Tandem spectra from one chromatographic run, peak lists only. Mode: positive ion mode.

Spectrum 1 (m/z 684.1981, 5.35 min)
|| Product m/z || Rel. Int. (%) ||
|| 149.044 || 32 ||
|| 167.055 || 5 ||
|| 221.083 || 34 ||
|| 223.062 || 5 ||
|| 225.041 || 31 ||
|| 239.093 || 14 ||
|| 281.049 || 12 ||
|| 285.008 || 22 ||
|| 299.060 || 14 ||
|| 341.016 || 65 ||
|| 355.067 || 50 ||
|| 359.026 || 100 ||
|| 400.983 || 9 ||
|| 418.994 || 5 ||
|| 429.086 || 23 ||
|| 474.997 || 4 ||

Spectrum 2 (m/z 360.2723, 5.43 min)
|| Product m/z || Rel. Int. (%) ||
|| 85.041 || 43 ||
|| 86.082 || 8 ||
|| 145.039 || 62 ||
|| 146.019 || 15 ||
|| 163.128 || 7 ||
|| 164.091 || 11 ||
|| 181.080 || 12 ||
|| 182.097 || 19 ||
|| 199.148 || 10 ||
|| 200.133 || 5 ||
|| 283.156 || 21 ||
|| 284.159 || 52 ||
|| 301.146 || 45 ||
|| 302.172 || 100 ||
|| 316.047 || 8 ||
|| 329.196 || 6 ||
|| 343.189 || 23 ||

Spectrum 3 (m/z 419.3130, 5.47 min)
|| Product m/z || Rel. Int. (%) ||
|| 85.072 || 13 ||
|| 127.072 || 58 ||
|| 149.008 || 13 ||
|| 199.178 || 4 ||
|| 265.165 || 5 ||
|| 275.092 || 100 ||
|| 293.188 || 33 ||
|| 307.152 || 4 ||
|| 356.050 || 11 ||
|| 374.236 || 16 ||
|| 401.316 || 29 ||
|| 402.241 || 14 ||

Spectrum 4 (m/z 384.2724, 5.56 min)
|| Product m/z || Rel. Int. (%) ||
|| 85.075 || 37 ||
|| 103.070 || 17 ||
|| 121.038 || 13 ||
|| 145.011 || 21 ||
|| 161.109 || 8 ||
|| 163.100 || 100 ||
|| 175.159 || 13 ||
|| 181.170 || 26 ||
|| 187.117 || 22 ||
|| 205.117 || 29 ||
|| 213.008 || 9 ||
|| 223.158 || 12 ||
|| 307.234 || 34 ||
|| 325.167 || 35 ||
|| 337.105 || 22 ||
|| 339.175 || 35 ||
|| 366.227 || 25 ||
|| 367.235 || 12 ||

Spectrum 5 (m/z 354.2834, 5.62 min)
|| Product m/z || Rel. Int. (%) ||
|| 103.044 || 100 ||
|| 175.059 || 67 ||
|| 266.288 || 5 ||
|| 267.010 || 25 ||
|| 309.190 || 10 ||
|| 336.303 || 13 ||
|| 337.233 || 33 ||

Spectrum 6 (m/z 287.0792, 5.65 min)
|| Product m/z || Rel. Int. (%) ||
|| 177.016 || 100 ||
|| 185.224 || 7 ||
|| 187.189 || 12 ||
|| 189.231 || 5 ||
|| 227.112 || 4 ||
|| 229.018 || 5 ||
|| 231.198 || 11 ||
|| 241.187 || 10 ||
|| 255.115 || 16 ||
|| 260.087 || 4 ||
|| 269.246 || 44 ||
|| 270.286 || 12 ||

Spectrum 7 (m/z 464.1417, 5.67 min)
|| Product m/z || Rel. Int. (%) ||
|| 401.295 || 5 ||
|| 419.267 || 18 ||
|| 446.508 || 20 ||
|| 447.142 || 100 ||

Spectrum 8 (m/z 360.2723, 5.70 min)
|| Product m/z || Rel. Int. (%) ||
|| 85.054 || 34 ||
|| 144.984 || 48 ||
|| 163.109 || 10 ||
|| 181.161 || 20 ||
|| 199.069 || 13 ||
|| 283.164 || 57 ||
|| 297.207 || 9 ||
|| 301.178 || 100 ||
|| 315.166 || 18 ||
|| 342.192 || 7 ||
|| 343.176 || 8 ||

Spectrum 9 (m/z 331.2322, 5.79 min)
|| Product m/z || Rel. Int. (%) ||
|| 185.110 || 100 ||
|| 187.078 || 12 ||
|| 199.142 || 22 ||
|| 252.978 || 14 ||
|| 255.006 || 9 ||
|| 256.192 || 15 ||
|| 313.166 || 9 ||

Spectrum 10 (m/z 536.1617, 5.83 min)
|| Product m/z || Rel. Int. (%) ||
|| 147.065 || 4 ||
|| 149.044 || 52 ||
|| 167.054 || 12 ||
|| 221.083 || 11 ||
|| 223.062 || 11 ||
|| 225.041 || 4 ||
|| 239.093 || 6 ||
|| 281.049 || 74 ||
|| 299.060 || 100 ||
|| 326.963 || 6 ||
|| 341.016 || 9 ||
|| 344.974 || 22 ||
|| 359.026 || 15 ||
|| 415.034 || 47 ||

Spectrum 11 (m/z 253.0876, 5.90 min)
|| Product m/z || Rel. Int. (%) ||
|| 177.061 || 5 ||
|| 179.139 || 4 ||
|| 189.183 || 5 ||
|| 193.091 || 7 ||
|| 195.029 || 17 ||
|| 197.085 || 5 ||
|| 207.192 || 15 ||
|| 211.044 || 24 ||
|| 217.129 || 30 ||
|| 221.170 || 5 ||
|| 225.104 || 6 ||
|| 235.145 || 100 ||

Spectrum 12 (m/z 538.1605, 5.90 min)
|| Product m/z || Rel. Int. (%) ||
|| 149.044 || 93 ||
|| 151.041 || 23 ||
|| 167.054 || 22 ||
|| 221.083 || 15 ||
|| 281.049 || 59 ||
|| 282.050 || 33 ||
|| 283.046 || 82 ||
|| 299.060 || 79 ||
|| 300.060 || 43 ||
|| 301.057 || 100 ||
|| 322.912 || 16 ||
|| 346.972 || 27 ||
|| 361.023 || 20 ||
|| 415.034 || 15 ||
|| 416.036 || 13 ||
|| 417.033 || 85 ||
|| 419.851 || 43 ||
|| 478.862 || 40 ||

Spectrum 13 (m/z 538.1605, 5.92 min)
|| Product m/z || Rel. Int. (%) ||
|| 280.987 || 9 ||
|| 282.068 || 5 ||
|| 282.984 || 12 ||
|| 505.060 || 36 ||
|| 519.977 || 9 ||
|| 521.114 || 100 ||

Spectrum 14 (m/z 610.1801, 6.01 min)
|| Product m/z || Rel. Int. (%) ||
|| 149.044 || 16 ||
|| 167.054 || 4 ||
|| 221.083 || 27 ||
|| 239.093 || 13 ||
|| 266.997 || 5 ||
|| 281.049 || 15 ||
|| 285.008 || 32 ||
|| 299.060 || 21 ||
|| 344.975 || 5 ||
|| 355.068 || 100 ||
|| 400.982 || 11 ||
|| 415.034 || 10 ||
|| 418.992 || 8 ||

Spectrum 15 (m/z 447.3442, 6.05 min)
|| Product m/z || Rel. Int. (%) ||
|| 141.077 || 29 ||
|| 273.260 || 5 ||
|| 289.071 || 39 ||
|| 307.165 || 13 ||
|| 402.298 || 4 ||
|| 429.348 || 10 ||
|| 431.064 || 100 ||

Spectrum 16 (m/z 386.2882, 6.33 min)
|| Product m/z || Rel. Int. (%) ||
|| 85.027 || 31 ||
|| 109.074 || 39 ||
|| 123.132 || 6 ||
|| 145.034 || 35 ||
|| 165.133 || 52 ||
|| 183.144 || 100 ||
|| 189.153 || 22 ||
|| 207.255 || 14 ||
|| 309.243 || 10 ||
|| 323.197 || 16 ||
|| 326.239 || 5 ||
|| 327.257 || 61 ||
|| 328.050 || 6 ||
|| 341.292 || 36 ||
|| 351.281 || 5 ||
|| 354.352 || 8 ||
|| 368.344 || 22 ||
|| 369.295 || 13 ||

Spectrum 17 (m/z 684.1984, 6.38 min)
|| Product m/z || Rel. Int. (%) ||
|| 149.044 || 48 ||
|| 167.054 || 12 ||
|| 209.010 || 5 ||
|| 221.083 || 40 ||
|| 223.062 || 4 ||
|| 225.042 || 39 ||
|| 239.093 || 18 ||
|| 266.998 || 5 ||
|| 281.049 || 16 ||
|| 285.008 || 39 ||
|| 299.060 || 20 ||
|| 324.986 || 8 ||
|| 341.016 || 58 ||
|| 355.067 || 26 ||
|| 359.026 || 100 ||
|| 400.983 || 12 ||
|| 418.993 || 7 ||

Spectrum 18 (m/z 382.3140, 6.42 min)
|| Product m/z || Rel. Int. (%) ||
|| 101.111 || 6 ||
|| 103.024 || 100 ||
|| 124.067 || 7 ||
|| 175.083 || 81 ||
|| 194.181 || 7 ||
|| 270.149 || 6 ||
|| 301.276 || 6 ||
|| 319.230 || 20 ||
|| 321.255 || 6 ||
|| 322.279 || 10 ||
|| 323.287 || 6 ||
|| 337.243 || 51 ||
|| 338.181 || 12 ||
|| 339.252 || 7 ||
|| 347.282 || 8 ||
|| 350.224 || 24 ||
|| 364.266 || 77 ||
|| 365.241 || 43 ||

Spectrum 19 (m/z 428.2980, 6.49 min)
|| Product m/z || Rel. Int. (%) ||
|| 123.055 || 32 ||
|| 128.889 || 8 ||
|| 134.986 || 7 ||
|| 153.029 || 6 ||
|| 185.072 || 8 ||
|| 209.003 || 8 ||
|| 269.098 || 24 ||
|| 270.206 || 40 ||
|| 287.268 || 6 ||
|| 288.196 || 10 ||
|| 318.877 || 35 ||
|| 333.159 || 25 ||
|| 341.048 || 100 ||
|| 365.214 || 21 ||
|| 383.195 || 21 ||
|| 396.270 || 22 ||
|| 410.238 || 15 ||
|| 411.296 || 9 ||

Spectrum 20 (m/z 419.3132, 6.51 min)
|| Product m/z || Rel. Int. (%) ||
|| 127.082 || 59 ||
|| 149.013 || 17 ||
|| 275.127 || 100 ||
|| 293.260 || 32 ||
|| 363.373 || 4 ||
|| 383.450 || 6 ||
|| 401.201 || 36 ||
|| 402.272 || 22 ||

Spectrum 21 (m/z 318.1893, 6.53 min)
|| Product m/z || Rel. Int. (%) ||
|| 113.050 || 22 ||
|| 273.301 || 5 ||
|| 300.330 || 14 ||
|| 301.173 || 100 ||

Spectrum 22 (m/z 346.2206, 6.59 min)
|| Product m/z || Rel. Int. (%) ||
|| 113.041 || 93 ||
|| 283.162 || 5 ||
|| 301.124 || 100 ||
|| 301.851 || 5 ||
|| 328.248 || 10 ||
|| 329.169 || 10 ||

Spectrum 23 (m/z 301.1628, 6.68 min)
|| Product m/z || Rel. Int. (%) ||
|| 191.116 || 11 ||
|| 199.109 || 11 ||
|| 201.103 || 9 ||
|| 215.201 || 7 ||
|| 227.223 || 6 ||
|| 240.233 || 99 ||
|| 241.150 || 25 ||
|| 245.102 || 6 ||
|| 255.318 || 23 ||
|| 256.212 || 16 ||
|| 256.998 || 9 ||
|| 259.094 || 14 ||
|| 260.029 || 13 ||
|| 265.267 || 22 ||
|| 269.158 || 32 ||
|| 273.215 || 7 ||
|| 283.181 || 100 ||
|| 284.122 || 37 ||

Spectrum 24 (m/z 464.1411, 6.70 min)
|| Product m/z || Rel. Int. (%) ||
|| 419.265 || 12 ||
|| 446.462 || 14 ||
|| 447.131 || 100 ||

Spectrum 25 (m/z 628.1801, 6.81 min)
|| Product m/z || Rel. Int. (%) ||
|| 147.116 || 11 ||
|| 163.014 || 6 ||
|| 239.045 || 7 ||
|| 295.107 || 4 ||
|| 392.987 || 6 ||
|| 422.998 || 66 ||
|| 499.028 || 14 ||
|| 525.080 || 5 ||
|| 555.091 || 100 ||
|| 611.152 || 73 ||

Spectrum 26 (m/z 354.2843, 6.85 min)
|| Product m/z || Rel. Int. (%) ||
|| 103.028 || 100 ||
|| 175.014 || 68 ||
|| 266.985 || 46 ||
|| 285.152 || 22 ||
|| 336.365 || 9 ||
|| 337.287 || 35 ||

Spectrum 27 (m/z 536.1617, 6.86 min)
|| Product m/z || Rel. Int. (%) ||
|| 147.065 || 4 ||
|| 149.044 || 59 ||
|| 167.054 || 13 ||
|| 221.083 || 13 ||
|| 223.062 || 10 ||
|| 239.093 || 6 ||
|| 281.049 || 80 ||
|| 299.060 || 100 ||
|| 326.964 || 6 ||
|| 341.016 || 10 ||
|| 344.974 || 22 ||
|| 359.026 || 15 ||
|| 415.034 || 47 ||
|| 417.855 || 5 ||
|| 476.867 || 5 ||

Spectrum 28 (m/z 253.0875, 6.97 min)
|| Product m/z || Rel. Int. (%) ||
|| 59.000 || 16 ||
|| 111.101 || 5 ||
|| 125.074 || 6 ||
|| 141.127 || 5 ||
|| 169.072 || 5 ||
|| 177.102 || 4 ||
|| 179.029 || 6 ||
|| 193.092 || 16 ||
|| 195.072 || 22 ||
|| 197.130 || 14 ||
|| 207.236 || 8 ||
|| 211.064 || 44 ||
|| 217.210 || 22 ||
|| 221.239 || 9 ||
|| 235.145 || 100 ||
|| 236.015 || 6 ||

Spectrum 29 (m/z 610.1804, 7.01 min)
|| Product m/z || Rel. Int. (%) ||
|| 149.044 || 16 ||
|| 221.083 || 29 ||
|| 239.093 || 12 ||
|| 266.997 || 5 ||
|| 281.050 || 15 ||
|| 285.008 || 31 ||
|| 299.060 || 20 ||
|| 344.974 || 4 ||
|| 355.068 || 100 ||
|| 400.983 || 12 ||
|| 415.034 || 10 ||
|| 418.992 || 8 ||

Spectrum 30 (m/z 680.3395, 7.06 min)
|| Product m/z || Rel. Int. (%) ||
|| 187.095 || 17 ||
|| 216.130 || 48 ||
|| 495.456 || 13 ||
|| 548.265 || 100 ||
|| 549.270 || 13 ||
|| 609.399 || 11 ||
|| 648.503 || 13 ||
|| 662.436 || 30 ||
|| 663.381 || 9 ||
|| 680.347 || 62 ||

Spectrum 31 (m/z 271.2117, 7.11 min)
|| Product m/z || Rel. Int. (%) ||
|| 116.070 || 35 ||
|| 187.143 || 100 ||
|| 271.211 || 44 ||

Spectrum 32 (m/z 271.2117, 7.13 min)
|| Product m/z || Rel. Int. (%) ||
|| 85.115 || 12 ||
|| 187.138 || 100 ||
|| 225.252 || 5 ||
|| 229.084 || 8 ||
|| 253.206 || 21 ||
|| 254.230 || 8 ||

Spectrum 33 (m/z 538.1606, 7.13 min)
|| Product m/z || Rel. Int. (%) ||
|| 149.044 || 66 ||
|| 281.049 || 40 ||
|| 282.050 || 18 ||
|| 283.047 || 49 ||
|| 299.060 || 52 ||
|| 300.060 || 22 ||
|| 301.057 || 65 ||
|| 304.902 || 28 ||
|| 322.912 || 46 ||
|| 346.971 || 19 ||
|| 360.837 || 31 ||
|| 361.022 || 15 ||
|| 417.033 || 56 ||
|| 419.850 || 100 ||
|| 433.151 || 24 ||
|| 453.855 || 15 ||
|| 465.177 || 25 ||
|| 478.862 || 93 ||

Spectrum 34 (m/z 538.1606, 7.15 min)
|| Product m/z || Rel. Int. (%) ||
|| 281.079 || 9 ||
|| 283.021 || 14 ||
|| 465.191 || 12 ||
|| 478.970 || 4 ||
|| 505.122 || 40 ||
|| 521.047 || 100 ||
|| 521.804 || 5 ||

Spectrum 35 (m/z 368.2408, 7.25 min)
|| Product m/z || Rel. Int. (%) ||
|| 97.119 || 7 ||
|| 123.054 || 5 ||
|| 189.117 || 11 ||
|| 207.216 || 9 ||
|| 236.224 || 4 ||
|| 281.195 || 5 ||
|| 294.209 || 9 ||
|| 305.211 || 11 ||
|| 310.303 || 7 ||
|| 323.290 || 26 ||
|| 327.182 || 9 ||
|| 336.271 || 9 ||
|| 349.355 || 36 ||
|| 350.252 || 100 ||
|| 351.277 || 34 ||

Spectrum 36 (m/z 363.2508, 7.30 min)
|| Product m/z || Rel. Int. (%) ||
|| 149.105 || 17 ||
|| 195.106 || 7 ||
|| 205.153 || 4 ||
|| 247.079 || 100 ||
|| 265.182 || 24 ||
|| 300.242 || 4 ||
|| 303.198 || 7 ||
|| 304.964 || 5 ||
|| 331.337 || 9 ||
|| 345.198 || 48 ||
|| 346.230 || 11 ||

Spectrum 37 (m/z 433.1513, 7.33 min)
|| Product m/z || Rel. Int. (%) ||
|| 215.082 || 7 ||
|| 223.059 || 7 ||
|| 245.046 || 8 ||
|| 271.229 || 4 ||
|| 279.074 || 22 ||
|| 320.977 || 48 ||
|| 322.903 || 10 ||
|| 335.142 || 23 ||
|| 377.087 || 100 ||
|| 387.176 || 50 ||
|| 388.197 || 90 ||
|| 415.365 || 5 ||

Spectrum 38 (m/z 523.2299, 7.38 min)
|| Product m/z || Rel. Int. (%) ||
|| 184.034 || 5 ||
|| 383.269 || 6 ||
|| 393.385 || 5 ||
|| 401.882 || 5 ||
|| 403.044 || 6 ||
|| 406.230 || 5 ||
|| 433.229 || 5 ||
|| 446.319 || 5 ||
|| 451.165 || 5 ||
|| 465.207 || 100 ||
|| 466.196 || 5 ||
|| 477.163 || 8 ||
|| 478.276 || 7 ||
|| 487.251 || 14 ||
|| 491.389 || 7 ||
|| 504.532 || 40 ||
|| 505.331 || 62 ||
|| 506.319 || 8 ||

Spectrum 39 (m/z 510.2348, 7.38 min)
|| Product m/z || Rel. Int. (%) ||
|| 331.129 || 48 ||
|| 369.181 || 9 ||
|| 377.089 || 21 ||
|| 387.191 || 74 ||
|| 409.115 || 20 ||
|| 433.151 || 100 ||
|| 465.177 || 74 ||

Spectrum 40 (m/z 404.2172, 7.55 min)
|| Product m/z || Rel. Int. (%) ||
|| 113.103 || 11 ||
|| 114.983 || 10 ||
|| 173.183 || 11 ||
|| 203.223 || 10 ||
|| 227.151 || 10 ||
|| 267.152 || 10 ||
|| 295.152 || 10 ||
|| 319.294 || 9 ||
|| 323.175 || 12 ||
|| 325.180 || 16 ||
|| 341.180 || 100 ||
|| 344.211 || 11 ||
|| 359.233 || 41 ||
|| 360.014 || 13 ||
|| 369.253 || 14 ||
|| 372.226 || 25 ||
|| 386.182 || 89 ||
|| 387.326 || 94 ||

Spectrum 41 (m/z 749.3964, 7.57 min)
|| Product m/z || Rel. Int. (%) ||
|| 185.071 || 50 ||
|| 187.161 || 5 ||
|| 199.107 || 7 ||
|| 230.165 || 11 ||
|| 256.216 || 6 ||
|| 285.230 || 10 ||
|| 520.373 || 6 ||
|| 565.372 || 15 ||
|| 603.398 || 85 ||
|| 605.382 || 33 ||
|| 609.477 || 4 ||
|| 617.396 || 100 ||
|| 674.458 || 56 ||
|| 692.551 || 7 ||
|| 706.424 || 10 ||
|| 717.429 || 11 ||
|| 731.450 || 5 ||
|| 732.559 || 5 ||

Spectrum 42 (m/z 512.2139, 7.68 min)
|| Product m/z || Rel. Int. (%) ||
|| 449.217 || 12 ||
|| 452.156 || 5 ||
|| 454.387 || 5 ||
|| 466.292 || 15 ||
|| 467.205 || 100 ||
|| 480.325 || 11 ||
|| 494.404 || 11 ||
|| 495.238 || 74 ||

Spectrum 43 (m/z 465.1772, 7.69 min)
|| Product m/z || Rel. Int. (%) ||
|| 117.009 || 6 ||
|| 181.025 || 5 ||
|| 313.119 || 5 ||
|| 321.027 || 6 ||
|| 331.129 || 100 ||
|| 369.181 || 16 ||
|| 377.089 || 41 ||
|| 387.191 || 53 ||
|| 409.113 || 14 ||
|| 433.151 || 84 ||
|| 447.166 || 4 ||
|| 465.177 || 14 ||

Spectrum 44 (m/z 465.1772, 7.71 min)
|| Product m/z || Rel. Int. (%) ||
|| 387.200 || 62 ||
|| 408.157 || 5 ||
|| 409.132 || 47 ||
|| 433.162 || 100 ||
|| 446.335 || 9 ||
|| 447.270 || 7 ||
|| 448.231 || 13 ||

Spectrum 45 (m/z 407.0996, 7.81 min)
|| Product m/z || Rel. Int. (%) ||
|| 351.043 || 100 ||
|| 389.210 || 26 ||

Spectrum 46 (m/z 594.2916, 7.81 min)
|| Product m/z || Rel. Int. (%) ||
|| 100.112 || 100 ||
|| 181.025 || 8 ||
|| 283.107 || 4 ||
|| 313.118 || 11 ||
|| 369.181 || 24 ||
|| 439.125 || 25 ||
|| 495.187 || 26 ||

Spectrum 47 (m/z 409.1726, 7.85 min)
|| Product m/z || Rel. Int. (%) ||
|| 99.059 || 5 ||
|| 111.100 || 6 ||
|| 225.143 || 5 ||
|| 311.911 || 4 ||
|| 321.127 || 7 ||
|| 331.101 || 60 ||
|| 346.381 || 9 ||
|| 349.184 || 10 ||
|| 351.296 || 9 ||
|| 353.067 || 10 ||
|| 363.344 || 13 ||
|| 364.287 || 23 ||
|| 372.999 || 11 ||
|| 374.262 || 9 ||
|| 377.057 || 100 ||
|| 391.288 || 87 ||
|| 392.291 || 21 ||

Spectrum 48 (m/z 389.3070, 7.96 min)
|| Product m/z || Rel. Int. (%) ||
|| 85.045 || 30 ||
|| 144.150 || 4 ||
|| 144.984 || 32 ||
|| 146.018 || 8 ||
|| 191.166 || 7 ||
|| 192.199 || 6 ||
|| 209.136 || 16 ||
|| 210.178 || 12 ||
|| 227.172 || 7 ||
|| 228.209 || 7 ||
|| 311.225 || 31 ||
|| 312.188 || 35 ||
|| 329.233 || 53 ||
|| 330.229 || 62 ||
|| 331.229 || 5 ||
|| 332.123 || 36 ||
|| 333.119 || 100 ||
|| 371.237 || 6 ||

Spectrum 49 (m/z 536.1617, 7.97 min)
|| Product m/z || Rel. Int. (%) ||
|| 149.044 || 55 ||
|| 167.054 || 12 ||
|| 184.072 || 9 ||
|| 221.083 || 12 ||
|| 223.062 || 10 ||
|| 239.093 || 5 ||
|| 281.049 || 79 ||
|| 299.060 || 100 ||
|| 326.963 || 6 ||
|| 341.016 || 10 ||
|| 344.974 || 22 ||
|| 359.026 || 16 ||
|| 415.034 || 45 ||
|| 417.855 || 5 ||
|| 476.868 || 4 ||

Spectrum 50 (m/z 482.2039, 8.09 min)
|| Product m/z || Rel. Int. (%) ||
|| 352.243 || 5 ||
|| 405.986 || 7 ||
|| 419.297 || 22 ||
|| 437.276 || 47 ||
|| 446.268 || 4 ||
|| 447.127 || 6 ||
|| 464.477 || 100 ||
|| 465.239 || 55 ||

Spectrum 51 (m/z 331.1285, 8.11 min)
|| Product m/z || Rel. Int. (%) ||
|| 174.967 || 68 ||
|| 180.997 || 6 ||
|| 185.061 || 31 ||
|| 227.021 || 10 ||
|| 231.037 || 42 ||
|| 253.045 || 13 ||
|| 255.006 || 6 ||
|| 271.268 || 5 ||
|| 275.053 || 100 ||
|| 275.710 || 5 ||
|| 313.105 || 8 ||

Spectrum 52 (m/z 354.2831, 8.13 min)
|| Product m/z || Rel. Int. (%) ||
|| 103.060 || 100 ||
|| 175.106 || 76 ||
|| 266.981 || 33 ||
|| 309.150 || 6 ||
|| 336.413 || 12 ||
|| 337.251 || 35 ||

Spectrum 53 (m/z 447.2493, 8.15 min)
|| Product m/z || Rel. Int. (%) ||
|| 136.999 || 5 ||
|| 155.009 || 6 ||
|| 237.783 || 5 ||
|| 255.209 || 23 ||
|| 273.220 || 100 ||
|| 311.253 || 6 ||
|| 328.995 || 4 ||
|| 361.022 || 10 ||
|| 391.104 || 38 ||
|| 429.295 || 5 ||

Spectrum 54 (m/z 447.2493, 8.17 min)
|| Product m/z || Rel. Int. (%) ||
|| 141.073 || 19 ||
|| 273.211 || 38 ||
|| 289.102 || 31 ||
|| 307.180 || 14 ||
|| 391.232 || 11 ||
|| 401.379 || 8 ||
|| 429.249 || 14 ||
|| 430.277 || 10 ||
|| 431.140 || 100 ||

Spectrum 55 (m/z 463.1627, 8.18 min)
|| Product m/z || Rel. Int. (%) ||
|| 147.116 || 5 ||
|| 275.006 || 53 ||
|| 276.010 || 22 ||
|| 351.037 || 18 ||
|| 352.041 || 21 ||
|| 407.099 || 29 ||
|| 408.103 || 100 ||

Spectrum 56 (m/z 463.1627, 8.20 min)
|| Product m/z || Rel. Int. (%) ||
|| 407.169 || 31 ||
|| 408.160 || 100 ||
|| 408.842 || 7 ||
|| 447.056 || 26 ||

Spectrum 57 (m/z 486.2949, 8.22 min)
|| Product m/z || Rel. Int. (%) ||
|| 315.237 || 5 ||
|| 387.203 || 100 ||
|| 423.365 || 17 ||
|| 441.350 || 41 ||
|| 468.400 || 13 ||
|| 469.378 || 9 ||

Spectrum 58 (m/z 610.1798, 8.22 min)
|| Product m/z || Rel. Int. (%) ||
|| 149.044 || 17 ||
|| 221.083 || 26 ||
|| 239.094 || 13 ||
|| 266.997 || 5 ||
|| 281.050 || 14 ||
|| 285.008 || 30 ||
|| 299.060 || 18 ||
|| 344.973 || 5 ||
|| 355.068 || 100 ||
|| 400.982 || 12 ||
|| 415.035 || 8 ||
|| 418.993 || 7 ||
|| 425.110 || 6 ||
|| 481.172 || 12 ||

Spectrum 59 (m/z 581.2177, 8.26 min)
|| Product m/z || Rel. Int. (%) ||
|| 194.960 || 100 ||
|| 440.316 || 5 ||
|| 452.257 || 5 ||
|| 463.442 || 4 ||
|| 483.517 || 7 ||
|| 503.347 || 4 ||
|| 505.345 || 4 ||
|| 521.504 || 5 ||
|| 525.256 || 12 ||
|| 535.531 || 6 ||
|| 536.365 || 10 ||
|| 537.350 || 4 ||
|| 549.439 || 5 ||
|| 562.597 || 4 ||
|| 563.404 || 20 ||

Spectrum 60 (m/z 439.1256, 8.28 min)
|| Product m/z || Rel. Int. (%) ||
|| 179.049 || 4 ||
|| 195.012 || 20 ||
|| 283.099 || 5 ||
|| 313.146 || 100 ||
|| 314.084 || 12 ||
|| 383.156 || 21 ||
|| 393.375 || 12 ||
|| 394.362 || 6 ||
|| 420.446 || 5 ||
|| 421.288 || 15 ||

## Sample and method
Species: Mus musculus
Instrument: LTQ Orbitrap Velos Pro
Time: 7 days
Method: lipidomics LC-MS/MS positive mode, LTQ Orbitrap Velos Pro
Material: lung
Title: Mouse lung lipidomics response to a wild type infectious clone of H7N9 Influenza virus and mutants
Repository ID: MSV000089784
